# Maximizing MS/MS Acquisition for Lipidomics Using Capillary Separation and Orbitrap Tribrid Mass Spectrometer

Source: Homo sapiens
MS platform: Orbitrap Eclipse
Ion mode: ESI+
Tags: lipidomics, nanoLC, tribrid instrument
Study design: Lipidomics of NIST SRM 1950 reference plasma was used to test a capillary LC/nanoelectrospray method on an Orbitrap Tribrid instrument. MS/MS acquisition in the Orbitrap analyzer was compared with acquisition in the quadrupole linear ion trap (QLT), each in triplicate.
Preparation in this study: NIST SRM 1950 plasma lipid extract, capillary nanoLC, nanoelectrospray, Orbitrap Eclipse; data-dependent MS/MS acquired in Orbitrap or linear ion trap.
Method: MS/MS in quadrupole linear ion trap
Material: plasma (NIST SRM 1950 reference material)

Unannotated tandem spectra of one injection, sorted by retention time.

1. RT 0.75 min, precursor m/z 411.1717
mz:70.046 ab:9
mz:71.014 ab:8
mz:101.098 ab:7
mz:143.112 ab:7
mz:178.868 ab:11
mz:190.834 ab:9
mz:206.986 ab:8
mz:213.243 ab:8
mz:224.871 ab:8
mz:226.038 ab:10
mz:230.041 ab:19
mz:231.026 ab:37
mz:234.921 ab:9
mz:265.064 ab:13
mz:269.057 ab:15
mz:273.036 ab:34
mz:273.719 ab:7
mz:284.781 ab:8
mz:289.929 ab:14
mz:322.062 ab:12
mz:327.015 ab:100
mz:350.861 ab:7
mz:368.714 ab:18
mz:369.108 ab:46
mz:375.269 ab:17
mz:383.138 ab:10
mz:393.240 ab:15
mz:411.176 ab:63

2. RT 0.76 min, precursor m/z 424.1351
mz:57.037 ab:5
mz:58.953 ab:8
mz:99.023 ab:100
mz:352.043 ab:10

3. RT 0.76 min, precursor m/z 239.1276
mz:58.990 ab:17
mz:67.068 ab:7
mz:68.939 ab:12
mz:71.073 ab:11
mz:73.016 ab:43
mz:89.086 ab:34
mz:91.031 ab:66
mz:95.109 ab:19
mz:99.033 ab:12
mz:104.978 ab:45
mz:111.034 ab:8
mz:113.094 ab:8
mz:119.014 ab:14
mz:120.940 ab:8
mz:123.118 ab:30
mz:133.088 ab:17
mz:135.130 ab:8
mz:137.012 ab:16
mz:148.995 ab:9
mz:151.079 ab:8
mz:161.040 ab:8
mz:163.100 ab:11
mz:165.090 ab:12
mz:166.928 ab:7
mz:179.072 ab:9
mz:182.999 ab:9
mz:193.110 ab:8
mz:221.144 ab:100

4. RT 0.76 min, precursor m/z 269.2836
mz:57.046 ab:9
mz:68.968 ab:5
mz:99.052 ab:100

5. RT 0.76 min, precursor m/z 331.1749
mz:81.065 ab:7
mz:90.985 ab:6
mz:91.931 ab:9
mz:98.957 ab:100
mz:108.010 ab:38
mz:177.022 ab:9
mz:229.022 ab:10
mz:285.073 ab:7
mz:303.083 ab:5

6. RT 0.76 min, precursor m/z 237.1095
mz:57.087 ab:46
mz:59.045 ab:100
mz:69.011 ab:24
mz:71.026 ab:24
mz:83.109 ab:24
mz:96.016 ab:24
mz:105.040 ab:34
mz:107.066 ab:43
mz:109.079 ab:49
mz:110.969 ab:29
mz:119.064 ab:20
mz:121.041 ab:41
mz:123.129 ab:21
mz:133.070 ab:40
mz:135.097 ab:35
mz:136.984 ab:57
mz:141.014 ab:18
mz:149.141 ab:30
mz:160.980 ab:43
mz:163.058 ab:20
mz:166.936 ab:18
mz:177.091 ab:40
mz:179.124 ab:23
mz:180.885 ab:22
mz:191.007 ab:32
mz:195.106 ab:24
mz:219.185 ab:20
mz:220.063 ab:74

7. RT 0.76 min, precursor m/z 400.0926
mz:56.951 ab:82
mz:58.007 ab:21
mz:58.899 ab:17
mz:71.041 ab:44
mz:71.982 ab:26
mz:83.034 ab:31
mz:84.927 ab:30
mz:85.942 ab:22
mz:88.005 ab:38
mz:98.987 ab:19
mz:100.993 ab:56
mz:110.884 ab:15
mz:129.148 ab:45
mz:130.076 ab:32
mz:132.875 ab:26
mz:143.022 ab:20
mz:147.035 ab:54
mz:199.045 ab:98
mz:199.981 ab:32
mz:213.156 ab:21
mz:214.133 ab:25
mz:215.001 ab:23
mz:240.806 ab:27
mz:259.077 ab:100
mz:295.191 ab:18
mz:298.039 ab:16
mz:299.194 ab:36
mz:327.842 ab:20

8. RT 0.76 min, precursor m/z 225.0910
mz:54.999 ab:100
mz:72.959 ab:23
mz:83.029 ab:47
mz:209.072 ab:7

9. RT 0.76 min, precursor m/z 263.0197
mz:57.017 ab:47
mz:80.906 ab:20
mz:82.991 ab:28
mz:95.048 ab:100
mz:108.996 ab:68
mz:111.025 ab:24
mz:113.084 ab:35
mz:119.018 ab:23
mz:121.121 ab:33
mz:123.084 ab:51
mz:133.053 ab:29
mz:136.938 ab:33
mz:138.978 ab:24
mz:144.846 ab:24
mz:149.178 ab:55
mz:153.025 ab:37
mz:160.961 ab:32
mz:162.005 ab:44
mz:162.951 ab:39
mz:165.097 ab:30
mz:167.085 ab:20
mz:189.215 ab:34
mz:199.058 ab:22
mz:217.014 ab:71
mz:219.051 ab:39
mz:235.133 ab:21
mz:244.891 ab:32
mz:245.274 ab:81

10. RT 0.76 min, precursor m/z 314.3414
mz:54.946 ab:59
mz:57.000 ab:6
mz:81.050 ab:37
mz:91.056 ab:100
mz:92.067 ab:60
mz:99.061 ab:8
mz:149.032 ab:47
mz:149.967 ab:31
mz:153.042 ab:4
mz:225.177 ab:73
mz:225.988 ab:4

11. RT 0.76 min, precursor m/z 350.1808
mz:56.889 ab:16
mz:70.996 ab:12
mz:87.016 ab:21
mz:95.103 ab:13
mz:99.087 ab:70
mz:110.118 ab:14
mz:133.097 ab:28
mz:143.002 ab:10
mz:147.004 ab:100
mz:148.064 ab:73
mz:148.841 ab:16
mz:157.135 ab:14
mz:161.191 ab:11
mz:170.973 ab:45
mz:175.047 ab:27
mz:175.864 ab:11
mz:193.037 ab:10
mz:201.965 ab:14
mz:214.226 ab:14
mz:227.066 ab:14
mz:238.111 ab:18
mz:247.118 ab:24
mz:248.109 ab:21
mz:249.006 ab:13
mz:264.862 ab:11
mz:271.868 ab:22
mz:308.062 ab:22
mz:315.077 ab:19

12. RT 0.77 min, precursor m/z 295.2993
mz:56.955 ab:8
mz:72.990 ab:22
mz:91.060 ab:22
mz:225.024 ab:100
mz:227.040 ab:17

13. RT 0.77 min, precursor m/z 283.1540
mz:54.962 ab:10
mz:142.085 ab:100

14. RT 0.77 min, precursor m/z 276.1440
mz:42.920 ab:9
mz:56.998 ab:19
mz:94.988 ab:23
mz:98.991 ab:100
mz:105.980 ab:7
mz:110.977 ab:8
mz:115.093 ab:9
mz:120.079 ab:5
mz:128.962 ab:9
mz:130.055 ab:8
mz:131.049 ab:8
mz:132.946 ab:14
mz:138.070 ab:17
mz:147.127 ab:6
mz:159.938 ab:6
mz:165.852 ab:6
mz:170.990 ab:13
mz:180.224 ab:9
mz:201.872 ab:7
mz:204.116 ab:28
mz:205.156 ab:6
mz:221.822 ab:22
mz:222.257 ab:22
mz:229.863 ab:6
mz:231.209 ab:7
mz:238.191 ab:8
mz:252.924 ab:5
mz:258.267 ab:18

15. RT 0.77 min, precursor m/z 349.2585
mz:69.015 ab:7
mz:70.934 ab:6
mz:93.068 ab:5
mz:99.054 ab:13
mz:101.030 ab:5
mz:118.985 ab:6
mz:120.848 ab:12
mz:142.875 ab:6
mz:147.071 ab:100
mz:148.956 ab:24
mz:160.978 ab:5
mz:162.978 ab:4
mz:178.946 ab:5
mz:224.066 ab:8
mz:227.122 ab:8
mz:229.077 ab:11
mz:255.195 ab:6
mz:263.048 ab:6
mz:271.329 ab:8
mz:313.156 ab:4
mz:331.023 ab:15

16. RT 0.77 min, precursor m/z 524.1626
mz:108.046 ab:10
mz:132.881 ab:11
mz:162.994 ab:15
mz:166.860 ab:14
mz:183.889 ab:21
mz:231.186 ab:11
mz:252.942 ab:11
mz:262.964 ab:16
mz:287.085 ab:10
mz:325.287 ab:14
mz:329.294 ab:16
mz:340.882 ab:24
mz:358.873 ab:100
mz:369.127 ab:10
mz:370.212 ab:14
mz:383.096 ab:11
mz:405.874 ab:11
mz:411.786 ab:11
mz:428.945 ab:34
mz:429.441 ab:17
mz:436.994 ab:15
mz:452.985 ab:13
mz:465.124 ab:10
mz:478.317 ab:11
mz:479.212 ab:20
mz:488.088 ab:10
mz:488.858 ab:15
mz:506.148 ab:18

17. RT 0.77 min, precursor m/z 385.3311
mz:73.031 ab:14
mz:91.047 ab:15
mz:99.007 ab:20
mz:149.000 ab:16
mz:166.970 ab:15
mz:221.037 ab:30
mz:225.026 ab:100
mz:227.030 ab:14
mz:239.078 ab:42
mz:295.083 ab:12
mz:299.014 ab:18

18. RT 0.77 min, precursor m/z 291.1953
mz:56.889 ab:75
mz:68.987 ab:40
mz:71.066 ab:45
mz:83.047 ab:23
mz:86.910 ab:13
mz:94.966 ab:16
mz:101.135 ab:13
mz:105.065 ab:16
mz:109.125 ab:35
mz:120.960 ab:100
mz:133.113 ab:15
mz:135.081 ab:18
mz:144.858 ab:19
mz:147.080 ab:17
mz:148.938 ab:16
mz:156.862 ab:15
mz:165.183 ab:33
mz:173.149 ab:20
mz:177.166 ab:23
mz:179.120 ab:33
mz:197.075 ab:23
mz:203.236 ab:27
mz:218.836 ab:22
mz:221.097 ab:23
mz:231.084 ab:27
mz:234.973 ab:26
mz:247.142 ab:16
mz:273.143 ab:51

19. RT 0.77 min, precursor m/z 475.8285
mz:72.996 ab:7
mz:91.053 ab:10
mz:149.051 ab:47
mz:166.970 ab:42
mz:221.129 ab:66
mz:223.064 ab:4
mz:225.051 ab:79
mz:226.910 ab:6
mz:238.987 ab:100
mz:281.093 ab:12
mz:284.929 ab:6
mz:294.939 ab:33
mz:295.242 ab:30
mz:299.041 ab:82
mz:313.068 ab:9
mz:354.987 ab:9
mz:369.111 ab:66

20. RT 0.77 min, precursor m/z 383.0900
mz:69.012 ab:10
mz:86.984 ab:18
mz:94.932 ab:8
mz:131.010 ab:9
mz:144.975 ab:10
mz:167.212 ab:10
mz:183.000 ab:18
mz:196.896 ab:10
mz:199.001 ab:11
mz:200.899 ab:13
mz:205.195 ab:10
mz:213.139 ab:11
mz:221.042 ab:8
mz:242.059 ab:44
mz:242.733 ab:12
mz:243.165 ab:8
mz:246.977 ab:13
mz:259.881 ab:9
mz:265.185 ab:13
mz:278.914 ab:9
mz:291.293 ab:15
mz:320.909 ab:10
mz:325.070 ab:10
mz:326.960 ab:48
mz:337.063 ab:15
mz:354.948 ab:9
mz:365.220 ab:19
mz:383.093 ab:100

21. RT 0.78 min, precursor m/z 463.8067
mz:72.998 ab:14
mz:91.032 ab:8
mz:149.046 ab:9
mz:166.974 ab:7
mz:222.922 ab:7
mz:342.838 ab:14
mz:343.140 ab:6
mz:345.015 ab:5
mz:358.902 ab:11
mz:359.949 ab:17
mz:360.364 ab:4
mz:360.964 ab:100
mz:407.895 ab:11
mz:425.358 ab:6
mz:425.768 ab:10
mz:426.101 ab:6
mz:431.038 ab:34
mz:431.409 ab:12
mz:447.063 ab:6

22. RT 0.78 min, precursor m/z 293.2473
mz:56.937 ab:10
mz:58.957 ab:14
mz:81.080 ab:7
mz:94.985 ab:4
mz:101.078 ab:100
mz:109.140 ab:7
mz:123.138 ab:12
mz:149.000 ab:12
mz:164.935 ab:5
mz:191.187 ab:8
mz:202.246 ab:4
mz:203.037 ab:5
mz:205.064 ab:6
mz:237.119 ab:5
mz:275.147 ab:11

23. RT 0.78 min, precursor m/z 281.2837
mz:54.934 ab:9
mz:56.983 ab:57
mz:59.003 ab:10
mz:68.962 ab:25
mz:73.036 ab:51
mz:81.073 ab:12
mz:82.979 ab:25
mz:85.026 ab:26
mz:91.069 ab:50
mz:94.986 ab:35
mz:97.082 ab:25
mz:109.004 ab:19
mz:111.019 ab:13
mz:123.040 ab:23
mz:133.126 ab:12
mz:135.004 ab:11
mz:137.130 ab:9
mz:149.174 ab:15
mz:149.912 ab:22
mz:151.074 ab:41
mz:163.087 ab:8
mz:164.865 ab:8
mz:173.127 ab:10
mz:221.180 ab:16
mz:235.157 ab:9
mz:265.000 ab:64
mz:266.995 ab:100
mz:268.141 ab:8

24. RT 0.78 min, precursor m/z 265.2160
mz:56.990 ab:86
mz:68.998 ab:52
mz:72.934 ab:39
mz:80.890 ab:33
mz:83.079 ab:28
mz:95.076 ab:100
mz:97.107 ab:41
mz:104.941 ab:22
mz:106.963 ab:36
mz:109.094 ab:83
mz:119.108 ab:24
mz:120.923 ab:26
mz:133.179 ab:24
mz:135.002 ab:50
mz:137.022 ab:51
mz:145.089 ab:42
mz:149.006 ab:93
mz:152.889 ab:53
mz:162.973 ab:28
mz:173.202 ab:24
mz:177.004 ab:76
mz:190.959 ab:23
mz:205.233 ab:24
mz:207.030 ab:34
mz:209.229 ab:70
mz:221.155 ab:22
mz:229.014 ab:27
mz:246.993 ab:79

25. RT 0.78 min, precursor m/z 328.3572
mz:56.970 ab:16
mz:71.052 ab:7
mz:72.946 ab:9
mz:84.909 ab:6
mz:99.005 ab:15
mz:111.098 ab:5
mz:125.160 ab:5
mz:153.001 ab:7
mz:154.110 ab:5
mz:221.145 ab:69
mz:224.952 ab:27
mz:234.016 ab:6
mz:239.028 ab:100

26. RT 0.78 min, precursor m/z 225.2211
mz:54.914 ab:100
mz:56.948 ab:5
mz:69.023 ab:4
mz:79.036 ab:12
mz:81.055 ab:33
mz:95.071 ab:6
mz:97.085 ab:4
mz:98.971 ab:4
mz:105.038 ab:53
mz:147.065 ab:9
mz:196.917 ab:4

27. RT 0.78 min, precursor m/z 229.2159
mz:54.950 ab:13
mz:56.962 ab:5
mz:69.095 ab:21
mz:83.081 ab:6
mz:87.996 ab:6
mz:97.105 ab:4
mz:100.065 ab:100
mz:108.061 ab:39
mz:114.077 ab:11
mz:115.078 ab:11
mz:150.942 ab:6

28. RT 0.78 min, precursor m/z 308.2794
mz:56.937 ab:11
mz:58.979 ab:100
mz:117.142 ab:8
mz:123.091 ab:9
mz:291.112 ab:6

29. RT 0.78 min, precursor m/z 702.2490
mz:72.948 ab:16
mz:91.044 ab:41
mz:148.952 ab:20
mz:224.180 ab:14
mz:224.929 ab:43
mz:227.056 ab:100
mz:227.984 ab:30
mz:238.970 ab:21
mz:240.170 ab:39
mz:240.942 ab:66
mz:242.997 ab:47
mz:281.070 ab:15
mz:295.091 ab:28
mz:298.069 ab:23
mz:300.259 ab:14
mz:302.857 ab:17
mz:308.190 ab:16
mz:355.043 ab:28
mz:364.998 ab:18
mz:370.995 ab:20
mz:376.781 ab:17
mz:420.040 ab:16
mz:481.729 ab:17
mz:495.200 ab:20
mz:595.098 ab:14
mz:641.405 ab:19
mz:659.653 ab:21
mz:685.413 ab:22

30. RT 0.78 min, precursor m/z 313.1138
mz:54.913 ab:43
mz:91.006 ab:100
mz:92.020 ab:58
mz:149.005 ab:46
mz:149.985 ab:34
mz:225.100 ab:53
mz:226.054 ab:4

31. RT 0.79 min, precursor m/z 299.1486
mz:54.994 ab:16
mz:56.976 ab:37
mz:68.944 ab:8
mz:70.988 ab:16
mz:83.112 ab:26
mz:85.025 ab:10
mz:92.904 ab:10
mz:95.100 ab:35
mz:98.995 ab:10
mz:109.067 ab:9
mz:111.083 ab:13
mz:114.977 ab:7
mz:119.056 ab:8
mz:121.145 ab:7
mz:131.073 ab:11
mz:146.960 ab:7
mz:148.955 ab:11
mz:169.085 ab:10
mz:184.979 ab:13
mz:210.086 ab:9
mz:227.026 ab:14
mz:229.133 ab:18
mz:237.121 ab:9
mz:257.282 ab:14
mz:266.830 ab:10
mz:281.111 ab:100
mz:282.013 ab:15
mz:282.928 ab:26

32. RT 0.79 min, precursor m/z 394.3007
mz:86.039 ab:28
mz:86.904 ab:32
mz:99.003 ab:60
mz:109.950 ab:25
mz:123.136 ab:30
mz:128.825 ab:20
mz:133.014 ab:41
mz:140.972 ab:28
mz:142.118 ab:48
mz:149.025 ab:100
mz:162.075 ab:34
mz:177.979 ab:19
mz:189.855 ab:21
mz:194.993 ab:26
mz:225.993 ab:39
mz:235.223 ab:35
mz:238.886 ab:35
mz:241.173 ab:21
mz:245.135 ab:34
mz:251.209 ab:26
mz:253.166 ab:26
mz:264.979 ab:23
mz:324.804 ab:22
mz:327.286 ab:26
mz:334.132 ab:31
mz:357.853 ab:25
mz:375.874 ab:19
mz:376.235 ab:30

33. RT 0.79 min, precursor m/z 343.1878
mz:56.900 ab:11
mz:72.993 ab:25
mz:74.884 ab:9
mz:85.103 ab:7
mz:85.970 ab:6
mz:91.010 ab:71
mz:92.104 ab:7
mz:92.939 ab:21
mz:99.014 ab:13
mz:101.059 ab:10
mz:105.001 ab:56
mz:115.106 ab:9
mz:125.046 ab:8
mz:146.871 ab:11
mz:162.981 ab:100
mz:187.017 ab:6
mz:202.105 ab:7
mz:215.113 ab:6
mz:220.124 ab:8
mz:227.159 ab:8
mz:229.180 ab:9
mz:240.104 ab:15
mz:244.853 ab:8
mz:254.865 ab:9
mz:257.319 ab:8
mz:269.106 ab:11
mz:325.170 ab:17
mz:327.028 ab:16

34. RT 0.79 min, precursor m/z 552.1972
mz:73.015 ab:11
mz:149.054 ab:18
mz:149.980 ab:8
mz:150.983 ab:7
mz:166.997 ab:19
mz:167.962 ab:7
mz:221.080 ab:60
mz:222.048 ab:23
mz:223.073 ab:48
mz:225.075 ab:34
mz:225.938 ab:14
mz:226.951 ab:27
mz:229.009 ab:7
mz:239.123 ab:100
mz:240.098 ab:43
mz:241.074 ab:53
mz:295.117 ab:26
mz:295.999 ab:18
mz:297.091 ab:24
mz:299.120 ab:30
mz:299.879 ab:9
mz:301.082 ab:28
mz:313.189 ab:6
mz:355.345 ab:7
mz:356.894 ab:15
mz:368.963 ab:15
mz:369.920 ab:7
mz:371.100 ab:52

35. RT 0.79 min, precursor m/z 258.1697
mz:54.913 ab:32
mz:57.018 ab:22
mz:66.903 ab:29
mz:68.984 ab:33
mz:83.024 ab:34
mz:85.038 ab:23
mz:94.995 ab:23
mz:99.105 ab:20
mz:100.969 ab:31
mz:111.009 ab:67
mz:118.919 ab:22
mz:122.987 ab:40
mz:124.926 ab:20
mz:129.028 ab:87
mz:134.912 ab:37
mz:145.920 ab:20
mz:147.171 ab:36
mz:156.853 ab:40
mz:158.899 ab:100
mz:167.140 ab:29
mz:175.070 ab:71
mz:182.959 ab:31
mz:184.984 ab:29
mz:213.155 ab:58
mz:215.025 ab:90
mz:216.909 ab:27
mz:230.970 ab:24
mz:241.202 ab:36

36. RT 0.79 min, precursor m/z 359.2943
mz:91.029 ab:5
mz:99.061 ab:100
mz:100.026 ab:42
mz:177.016 ab:7
mz:226.058 ab:7
mz:270.100 ab:15

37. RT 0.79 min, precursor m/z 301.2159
mz:56.987 ab:45
mz:68.983 ab:44
mz:83.049 ab:17
mz:99.089 ab:49
mz:113.074 ab:21
mz:126.025 ab:17
mz:132.984 ab:30
mz:142.863 ab:17
mz:148.830 ab:21
mz:157.041 ab:19
mz:161.038 ab:22
mz:164.060 ab:17
mz:184.809 ab:19
mz:185.114 ab:34
mz:201.207 ab:23
mz:210.995 ab:38
mz:215.052 ab:34
mz:216.062 ab:44
mz:219.019 ab:27
mz:237.111 ab:19
mz:241.026 ab:19
mz:242.033 ab:100
mz:255.042 ab:52
mz:260.017 ab:43
mz:265.296 ab:20
mz:282.912 ab:45
mz:283.291 ab:21
mz:285.131 ab:20

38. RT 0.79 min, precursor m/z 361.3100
mz:55.033 ab:15
mz:57.041 ab:26
mz:101.061 ab:17
mz:105.036 ab:16
mz:115.057 ab:17
mz:128.990 ab:100
mz:135.075 ab:23
mz:156.961 ab:11
mz:162.981 ab:27
mz:164.095 ab:29
mz:165.076 ab:13
mz:173.053 ab:15
mz:175.109 ab:15
mz:184.144 ab:18
mz:185.059 ab:40
mz:191.199 ab:16
mz:198.953 ab:13
mz:205.166 ab:20
mz:220.212 ab:12
mz:227.212 ab:20
mz:236.248 ab:13
mz:244.980 ab:15
mz:249.299 ab:16
mz:297.144 ab:18
mz:301.161 ab:11
mz:315.145 ab:11
mz:343.267 ab:62
mz:344.134 ab:12

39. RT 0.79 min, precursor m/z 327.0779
mz:98.958 ab:100
mz:174.906 ab:10
mz:222.096 ab:6
mz:239.926 ab:7

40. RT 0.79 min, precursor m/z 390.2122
mz:83.985 ab:31
mz:87.010 ab:31
mz:94.007 ab:19
mz:99.028 ab:88
mz:110.983 ab:52
mz:112.144 ab:35
mz:134.983 ab:23
mz:150.061 ab:23
mz:167.808 ab:18
mz:172.858 ab:23
mz:187.070 ab:23
mz:217.111 ab:16
mz:223.065 ab:17
mz:224.101 ab:22
mz:227.016 ab:25
mz:227.950 ab:16
mz:228.902 ab:26
mz:229.256 ab:16
mz:233.296 ab:20
mz:249.130 ab:35
mz:260.217 ab:26
mz:286.905 ab:18
mz:287.275 ab:26
mz:327.052 ab:28
mz:344.827 ab:28
mz:355.116 ab:100
mz:357.800 ab:28
mz:373.154 ab:41

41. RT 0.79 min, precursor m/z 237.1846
mz:54.928 ab:11
mz:56.971 ab:16
mz:58.041 ab:10
mz:58.982 ab:27
mz:86.058 ab:18
mz:86.947 ab:25
mz:95.011 ab:14
mz:103.057 ab:11
mz:109.905 ab:20
mz:118.080 ab:19
mz:122.059 ab:100
mz:123.148 ab:10
mz:124.048 ab:15
mz:129.883 ab:9
mz:135.940 ab:13
mz:138.080 ab:10
mz:160.191 ab:10
mz:163.857 ab:19
mz:165.172 ab:8
mz:178.028 ab:31
mz:182.119 ab:57
mz:192.129 ab:17
mz:202.065 ab:11
mz:210.083 ab:28
mz:212.193 ab:16
mz:219.956 ab:18
mz:221.078 ab:29
mz:223.160 ab:10

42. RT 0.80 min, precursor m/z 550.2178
mz:91.043 ab:15
mz:148.963 ab:31
mz:166.991 ab:24
mz:221.121 ab:47
mz:222.062 ab:56
mz:223.055 ab:61
mz:224.077 ab:34
mz:224.935 ab:33
mz:226.033 ab:19
mz:226.984 ab:26
mz:228.084 ab:18
mz:238.996 ab:76
mz:240.065 ab:100
mz:240.971 ab:45
mz:241.826 ab:19
mz:296.193 ab:33
mz:297.126 ab:26
mz:298.067 ab:38
mz:299.072 ab:19
mz:300.045 ab:35
mz:301.055 ab:20
mz:302.134 ab:13
mz:315.061 ab:26
mz:357.779 ab:13
mz:369.942 ab:13
mz:371.163 ab:32
mz:372.157 ab:46
mz:500.830 ab:12

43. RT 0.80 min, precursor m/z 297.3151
mz:54.908 ab:52
mz:56.974 ab:26
mz:69.037 ab:13
mz:71.003 ab:14
mz:72.995 ab:23
mz:74.976 ab:5
mz:81.008 ab:22
mz:83.053 ab:11
mz:85.042 ab:9
mz:91.007 ab:16
mz:93.098 ab:8
mz:94.999 ab:8
mz:97.082 ab:13
mz:99.050 ab:5
mz:109.063 ab:7
mz:111.016 ab:6
mz:123.075 ab:6
mz:134.985 ab:5
mz:193.193 ab:4
mz:223.102 ab:5
mz:225.086 ab:39
mz:225.999 ab:19
mz:227.057 ab:100
mz:228.890 ab:21
mz:266.987 ab:5
mz:280.962 ab:8
mz:282.969 ab:24

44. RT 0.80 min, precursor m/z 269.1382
mz:56.940 ab:20
mz:71.017 ab:12
mz:88.005 ab:6
mz:99.082 ab:100
mz:100.092 ab:45
mz:213.976 ab:4
mz:251.867 ab:4

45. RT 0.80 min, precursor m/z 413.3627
mz:57.018 ab:41
mz:71.009 ab:59
mz:83.052 ab:21
mz:85.062 ab:28
mz:97.113 ab:12
mz:101.065 ab:20
mz:107.043 ab:14
mz:111.029 ab:45
mz:129.020 ab:40
mz:147.062 ab:17
mz:153.191 ab:16
mz:170.844 ab:13
mz:186.943 ab:13
mz:189.082 ab:39
mz:198.930 ab:12
mz:203.099 ab:12
mz:217.215 ab:13
mz:227.238 ab:14
mz:255.195 ab:15
mz:268.216 ab:16
mz:269.073 ab:18
mz:301.197 ab:100
mz:311.962 ab:14
mz:318.959 ab:14
mz:327.048 ab:13
mz:367.094 ab:12
mz:377.063 ab:15
mz:395.233 ab:15

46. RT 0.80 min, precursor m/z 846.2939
mz:107.915 ab:14
mz:167.026 ab:39
mz:181.020 ab:20
mz:221.026 ab:33
mz:225.047 ab:65
mz:229.209 ab:20
mz:238.762 ab:21
mz:239.191 ab:59
mz:283.243 ab:22
mz:295.096 ab:39
mz:299.030 ab:100
mz:313.010 ab:23
mz:331.153 ab:15
mz:369.096 ab:48
mz:371.900 ab:24
mz:388.967 ab:11
mz:446.266 ab:19
mz:456.895 ab:12
mz:476.275 ab:21
mz:529.677 ab:16
mz:574.949 ab:13
mz:586.958 ab:11
mz:627.019 ab:18
mz:630.810 ab:14
mz:635.090 ab:11
mz:644.706 ab:18
mz:691.546 ab:15
mz:715.407 ab:22

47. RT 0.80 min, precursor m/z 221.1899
mz:72.968 ab:100
mz:74.973 ab:4
mz:91.085 ab:89
mz:95.064 ab:11
mz:104.993 ab:6
mz:161.038 ab:5
mz:207.026 ab:5
mz:221.189 ab:51

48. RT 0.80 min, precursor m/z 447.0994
mz:56.981 ab:23
mz:71.086 ab:26
mz:73.054 ab:24
mz:91.061 ab:25
mz:91.993 ab:5
mz:93.029 ab:6
mz:99.103 ab:61
mz:100.056 ab:16
mz:148.946 ab:76
mz:149.939 ab:4
mz:166.962 ab:18
mz:168.006 ab:5
mz:169.113 ab:8
mz:223.017 ab:6
mz:224.974 ab:16
mz:326.980 ab:7
mz:343.012 ab:9
mz:343.338 ab:5
mz:358.852 ab:14
mz:359.234 ab:7
mz:359.983 ab:14
mz:361.056 ab:100
mz:401.031 ab:6
mz:431.007 ab:6

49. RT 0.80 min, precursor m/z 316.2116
mz:54.907 ab:100
mz:55.976 ab:25
mz:57.026 ab:45
mz:70.986 ab:21
mz:72.039 ab:23
mz:80.915 ab:26
mz:91.048 ab:21
mz:92.053 ab:13
mz:92.998 ab:20
mz:101.999 ab:24
mz:121.080 ab:30
mz:133.001 ab:10
mz:135.093 ab:17
mz:140.147 ab:47
mz:148.950 ab:16
mz:150.923 ab:15
mz:151.997 ab:13
mz:176.210 ab:21
mz:186.041 ab:17
mz:186.953 ab:16
mz:202.985 ab:29
mz:216.032 ab:15
mz:225.810 ab:19
mz:227.195 ab:32
mz:235.168 ab:14
mz:244.013 ab:16
mz:256.911 ab:18
mz:298.231 ab:14

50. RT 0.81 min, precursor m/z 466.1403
mz:73.073 ab:30
mz:90.956 ab:19
mz:150.917 ab:24
mz:176.224 ab:19
mz:203.836 ab:20
mz:210.086 ab:28
mz:222.994 ab:23
mz:330.306 ab:21
mz:345.048 ab:58
mz:346.756 ab:30
mz:352.892 ab:23
mz:357.950 ab:22
mz:358.830 ab:31
mz:360.935 ab:100
mz:361.838 ab:53
mz:362.167 ab:76
mz:362.798 ab:70
mz:363.142 ab:52
mz:363.952 ab:26
mz:373.974 ab:24
mz:397.265 ab:22
mz:411.413 ab:23
mz:420.715 ab:22
mz:431.089 ab:51
mz:431.879 ab:28
mz:433.012 ab:94
mz:438.339 ab:32
mz:448.114 ab:19

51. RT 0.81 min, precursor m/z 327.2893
mz:57.052 ab:10
mz:66.960 ab:7
mz:85.082 ab:9
mz:99.020 ab:100
mz:109.114 ab:6
mz:112.966 ab:8
mz:127.125 ab:6
mz:135.141 ab:4
mz:136.963 ab:5
mz:151.924 ab:5
mz:153.084 ab:13
mz:175.007 ab:16
mz:215.100 ab:15
mz:229.185 ab:8
mz:232.934 ab:34
mz:251.066 ab:17
mz:309.068 ab:7
